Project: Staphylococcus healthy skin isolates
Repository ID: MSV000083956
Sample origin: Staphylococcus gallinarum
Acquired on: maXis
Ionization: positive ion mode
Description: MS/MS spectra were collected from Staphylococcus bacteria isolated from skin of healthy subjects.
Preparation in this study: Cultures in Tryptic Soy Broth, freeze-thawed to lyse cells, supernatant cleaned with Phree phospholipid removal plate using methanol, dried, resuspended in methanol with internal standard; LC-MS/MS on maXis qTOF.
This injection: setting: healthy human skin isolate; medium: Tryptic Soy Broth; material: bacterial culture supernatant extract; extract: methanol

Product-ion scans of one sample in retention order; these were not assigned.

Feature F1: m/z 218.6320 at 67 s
strong (>30%): 116.0742 156.1391
medium (5-30%): 86.0510 110.0726 138.1048 138.1292 157.1450 166.0621 172.1391 206.0910

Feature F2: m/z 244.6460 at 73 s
strong (>30%): 101.1118 104.0564 129.0895 130.0854 146.0633 147.1113 199.1426 217.0962 217.1287 243.1196

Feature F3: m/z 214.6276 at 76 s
strong (>30%): 130.0504 213.1229
medium (5-30%): 84.0329 84.0415 143.1190 147.0721 168.1014 169.1317 185.1235 195.1126

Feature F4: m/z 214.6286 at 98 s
strong (>30%): 130.0500 185.1294
medium (5-30%): 84.0447 102.0520 115.0882 157.1344 166.1209 186.1365 194.1124 213.1230

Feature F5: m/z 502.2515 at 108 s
strong (>30%): 187.1080 203.1020 227.1040 244.1274 344.1756 500.2770 502.2518
medium (5-30%): 244.0964 288.1124 331.1569

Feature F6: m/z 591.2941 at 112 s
strong (>30%): 591.2942
medium (5-30%): 215.1398 217.1198 223.1541 251.1479 332.1478 587.8094 588.3113 589.2843 589.3235

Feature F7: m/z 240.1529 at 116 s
strong (>30%): 86.0967 110.0683 116.0728 166.0616 199.1821 223.1491 227.1768 234.1243 235.1197 240.1513

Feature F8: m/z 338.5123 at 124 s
strong (>30%): 110.0713 244.1653
medium (5-30%): 84.0797 129.1030 147.1132 217.1305 226.1536 240.1274 245.1658 266.1573

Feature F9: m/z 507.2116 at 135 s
strong (>30%): 181.0975 244.1285 247.1290 261.0902 263.1416 505.2402 507.2127
medium (5-30%): 233.0959 376.1078 504.2433

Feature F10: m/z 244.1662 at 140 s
strong (>30%): 132.1009 197.1254
medium (5-30%): 84.0420 86.0990 105.0681 120.0820 198.1271 199.1351 225.1298 228.1040

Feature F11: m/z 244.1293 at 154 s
strong (>30%): 86.0940 101.0258 130.0535 130.0686 147.0773 215.1374 229.1022
medium (5-30%): 132.0919

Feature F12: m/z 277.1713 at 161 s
strong (>30%): 86.0954 183.1498 212.1025 229.1563
medium (5-30%): 132.1029 167.0829 184.1062 195.0795 211.1423 263.1444

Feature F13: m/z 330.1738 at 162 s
strong (>30%): 171.1131 217.1327 245.1133
medium (5-30%): 102.0535 143.1186 148.0601 218.1356 227.1036 246.1161 268.1642

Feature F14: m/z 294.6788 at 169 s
strong (>30%): 116.0687 235.1565 263.1521
medium (5-30%): 117.0778 118.0803 130.0699 148.0987 198.1500 235.1287 264.1505

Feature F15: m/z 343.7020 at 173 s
strong (>30%): 229.1531
medium (5-30%): 116.0697 213.1535 214.1311 215.1395 225.1002 230.1181 230.1551 243.1270 278.1537

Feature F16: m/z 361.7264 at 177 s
strong (>30%): 147.0757 244.1299 283.2009 360.1911
medium (5-30%): 116.0723 142.1245 227.1038 255.2030 263.1432 284.2012

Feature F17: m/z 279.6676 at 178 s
strong (>30%): 120.0806 166.0863 171.1491 199.1452
medium (5-30%): 103.0564 121.0832 172.1561 183.1323 197.1272 263.1417

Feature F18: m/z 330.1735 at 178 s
strong (>30%): 116.0722 118.0826 169.0955 199.1135 229.1573 298.1365 316.1669
medium (5-30%): 217.1379 227.1052 245.1174

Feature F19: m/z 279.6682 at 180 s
strong (>30%): 120.0800 166.0851 171.1498 199.1451
medium (5-30%): 121.0864 169.1189 172.1548 182.1203 197.1306 263.1354

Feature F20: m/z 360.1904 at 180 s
strong (>30%): 263.1418 358.2184 360.1908
medium (5-30%): 116.0713 130.0616 147.0799 227.1805 244.1362 264.1414 284.1559

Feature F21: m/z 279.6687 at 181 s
strong (>30%): 120.0819 166.0850 171.1514 197.1277
medium (5-30%): 116.0653 149.1028 156.0699 182.1154 183.1352 199.1520

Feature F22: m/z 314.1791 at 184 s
strong (>30%): 217.1311 229.1561 245.1281
medium (5-30%): 86.0965 155.0822 218.1359 230.1645 246.1290 253.1366 302.1399

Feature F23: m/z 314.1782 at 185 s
strong (>30%): 215.1434 217.1353 245.1312 246.1307
medium (5-30%): 120.0795 132.1004 168.1142 180.0596 229.1521 246.0992

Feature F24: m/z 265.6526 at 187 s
strong (>30%): 86.0945 127.0850 155.0820 217.1328 229.1589 256.1475
medium (5-30%): 120.0792 132.1014 245.1308 252.1382

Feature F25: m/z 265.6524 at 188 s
strong (>30%): 86.0962 120.0827 127.0889 155.0800 217.1199 218.1385 229.1578 245.1233 256.1494
medium (5-30%): 129.0177

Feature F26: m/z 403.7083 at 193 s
strong (>30%): 116.0712 245.1164
medium (5-30%): 86.1005 183.1481 199.1067 219.1501 229.1539 246.1135 255.0810 402.2034

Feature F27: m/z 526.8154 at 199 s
strong (>30%): 185.1291 229.1546 284.1967 397.2819 526.8127
medium (5-30%): 185.1623 215.1381 230.1584 245.1818 326.2074

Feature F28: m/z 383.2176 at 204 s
strong (>30%): 116.0729
medium (5-30%): 215.1419 229.1531 244.1310 247.1519 255.1604 275.1516 299.1367 300.1620 368.2537

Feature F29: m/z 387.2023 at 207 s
strong (>30%): 229.0980
medium (5-30%): 91.0106 116.0693 132.1021 146.1014 184.0748 197.1304 247.1081 385.2411 387.1975

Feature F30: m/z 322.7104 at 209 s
strong (>30%): 116.0684 178.1361 319.2115
medium (5-30%): 86.0975 116.0485 117.0732 206.1257 207.1496 209.0936 291.2224
